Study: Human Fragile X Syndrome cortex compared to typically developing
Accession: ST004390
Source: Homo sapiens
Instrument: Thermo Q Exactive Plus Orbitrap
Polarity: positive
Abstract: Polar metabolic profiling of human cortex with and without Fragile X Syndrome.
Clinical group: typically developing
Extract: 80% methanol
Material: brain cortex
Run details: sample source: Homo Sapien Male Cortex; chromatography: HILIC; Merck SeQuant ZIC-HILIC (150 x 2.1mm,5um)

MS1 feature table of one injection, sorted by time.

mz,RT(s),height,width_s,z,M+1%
933.662,851,8.9e4,16,-,-
164.128,851,4.7e4,58,-,-
152.107,851,3.9e4,19,-,-
139.087,851,3.6e4,20,-,-
212.105,852,4.5e4,10,-,-
188.176,852,3.3e4,19,-,-
168.138,852,3.0e4,7,-,-
118.091,854,5.9e4,41,-,-
159.075,854,5.8e4,69,-,-
164.067,854,5.7e4,57,-,-
313.176,854,5.3e4,41,-,-
252.171,854,4.9e4,44,-,-
712.731,854,4.4e4,12,-,-
325.143,854,3.2e4,12,-,-
208.133,855,3.6e4,15,-,-
89.108,857,3.7e4,22,-,-
154.948,857,3.4e4,29,-,-
251.070,858,3.7e4,23,-,-
160.170,860,4.3e4,13,-,-
138.055,860,3.5e4,12,-,-
118.083,861,5.5e4,77,-,-
169.086,861,3.3e4,9,-,-
212.105,864,5.1e4,13,-,-
140.011,864,4.5e4,137,-,-
149.096,864,3.0e4,10,-,-
139.075,866,4.9e4,13,-,-
136.112,867,3.9e4,20,-,-
288.196,868,3.8e4,12,-,-
130.098,868,3.6e4,10,-,-
105.074,868,3.3e4,9,-,-
112.051,868,3.1e4,16,-,-
106.087,870,4.6e4,57,-,-
154.086,871,5.3e4,25,-,-
722.544,873,5.3e4,12,-,-
271.227,873,3.9e4,22,-,-
933.773,876,6.7e4,18,-,-
118.091,876,5.9e4,16,-,-
212.106,876,5.5e4,13,-,-
124.044,876,4.2e4,35,-,-
212.087,877,4.3e4,10,-,-
73.085,877,3.5e4,9,-,-
133.086,877,3.3e4,12,-,-
111.117,879,4.5e4,39,-,-
157.097,879,4.1e4,37,-,-
220.133,879,4.1e4,75,-,-
73.077,880,4.4e4,13,-,-
156.150,880,4.0e4,41,-,-
138.055,880,3.2e4,18,-,-
313.176,882,4.5e4,23,-,-
97.065,882,4.1e4,34,-,-
98.072,882,3.5e4,7,-,-
365.207,883,4.1e4,47,-,-
253.216,885,5.2e4,32,-,-
389.345,885,4.6e4,45,-,-
164.067,885,4.0e4,10,-,-
79.022,885,3.7e4,45,-,-
74.099,886,4.0e4,15,-,-
166.123,889,4.2e4,32,-,-
136.076,889,3.5e4,32,-,-
159.075,890,7.0e4,16,-,-
105.074,890,4.0e4,12,-,-
136.112,890,3.7e4,9,-,-
118.090,892,5.4e4,13,-,-
101.108,895,4.3e4,42,-,-
155.107,895,4.1e4,26,-,-
536.165,895,3.8e4,12,-,-
100.040,895,3.2e4,10,-,-
174.149,895,3.1e4,19,-,-
351.937,895,2.9e4,13,-,-
130.142,896,3.1e4,19,-,-
275.208,899,1.6e5,56,-,-
169.086,899,3.9e4,15,-,-
126.055,901,4.2e4,25,-,-
141.051,901,3.8e4,23,-,-
675.996,902,4.2e4,9,-,-
163.054,902,3.8e4,61,-,-
319.234,904,5.0e4,58,-,-
288.196,904,3.3e4,12,-,-
124.112,905,3.6e4,31,-,-
151.075,906,3.5e4,12,-,-
96.958,908,3.9e4,70,-,-
180.138,908,3.7e4,35,-,-
99.056,909,3.4e4,6,-,-
164.067,911,3.8e4,42,-,-
73.077,911,3.4e4,32,-,-
182.009,911,3.0e4,12,-,-
251.070,914,3.9e4,38,-,-
144.066,914,3.5e4,19,-,-
202.107,914,3.4e4,18,-,-
154.086,915,3.6e4,18,-,-
238.167,915,3.4e4,28,-,-
172.146,915,3.1e4,35,-,-
167.154,917,5.1e4,28,-,-
133.086,917,3.6e4,23,-,-
126.055,917,3.3e4,9,-,-
98.060,918,4.2e4,28,-,-
365.207,918,4.1e4,7,-,-
101.071,918,4.0e4,15,-,-
288.196,918,4.0e4,13,-,-
107.086,918,3.6e4,48,-,-
272.186,920,4.1e4,44,-,-
98.072,920,3.9e4,22,-,-
105.074,920,3.8e4,31,-,-
85.051,921,3.4e4,15,-,-
209.107,923,4.0e4,15,-,-
141.051,923,3.0e4,15,-,-
223.096,923,2.8e4,13,-,-
212.106,924,5.1e4,15,-,-
180.102,925,3.8e4,20,-,-
186.185,925,3.3e4,13,-,-
325.143,925,3.2e4,12,-,-
168.138,927,4.2e4,32,-,-
118.083,930,5.6e4,45,-,-
169.086,930,3.8e4,50,-,-
157.097,931,3.9e4,37,-,-
136.076,931,3.8e4,20,-,-
193.095,931,3.7e4,20,-,-
121.966,933,5.4e4,99,-,-
389.345,933,4.4e4,58,-,-
155.118,933,3.6e4,20,-,-
129.048,934,6.6e4,54,-,-
101.108,934,4.7e4,23,-,-
126.091,934,4.7e4,121,-,-
122.097,934,3.9e4,42,-,-
202.107,934,3.4e4,10,-,-
210.112,934,2.8e4,15,-,-
115.054,936,4.2e4,53,-,-
73.077,936,3.5e4,13,-,-
192.138,936,3.3e4,18,-,-
141.051,937,3.1e4,12,-,-
136.087,937,2.9e4,9,-,-
146.154,939,3.3e4,13,-,-
212.087,940,6.8e4,35,-,-
144.102,940,4.7e4,41,-,-
153.091,942,4.1e4,77,-,-
92.058,942,3.9e4,12,-,-
249.185,942,3.7e4,37,-,-
85.051,942,3.6e4,6,-,-
139.087,942,3.2e4,15,-,-
219.174,943,4.8e4,101,-,-
259.950,943,3.5e4,26,-,-
288.955,944,3.4e4,64,-,-
183.102,947,4.0e4,57,-,-
187.107,947,2.9e4,13,-,-
193.095,947,2.8e4,7,-,-
212.106,949,5.4e4,22,-,-
202.217,949,5.0e4,143,-,-
136.112,949,4.3e4,66,-,-
140.107,949,3.7e4,45,-,-
182.190,949,3.1e4,15,-,-
213.138,950,3.8e4,12,-,-
208.133,952,3.7e4,13,-,-
226.180,952,3.4e4,18,-,-
100.040,952,3.1e4,13,-,-
203.053,953,3.7e4,34,-,-
155.107,953,3.5e4,10,-,-
98.060,953,3.2e4,12,-,-
215.094,955,2.9e4,10,-,-
137.071,956,3.8e4,70,-,-
180.138,956,3.6e4,12,-,-
142.159,958,3.5e4,20,-,-
202.922,958,3.2e4,12,-,-
311.945,958,3.1e4,7,-,-
168.069,959,5.1e4,12,-,-
143.154,959,3.9e4,22,-,-
202.107,959,3.5e4,28,-,-
156.150,961,3.7e4,16,-,-
157.170,962,3.5e4,18,-,-
180.102,962,3.4e4,19,-,-
325.143,965,3.7e4,13,-,-
172.146,965,3.0e4,18,-,-
85.051,966,4.1e4,13,-,-
137.025,966,3.7e4,9,-,-
238.167,966,3.5e4,42,-,-
112.051,966,3.2e4,16,-,-
129.070,968,3.2e4,22,-,-
168.138,969,3.9e4,12,-,-
223.096,969,3.7e4,12,-,-
257.968,969,3.1e4,16,-,-
256.983,971,3.3e4,13,-,-
149.096,972,3.4e4,23,-,-
88.113,974,3.5e4,9,-,-
220.133,980,3.6e4,25,-,-
212.212,982,2.9e4,20,-,-
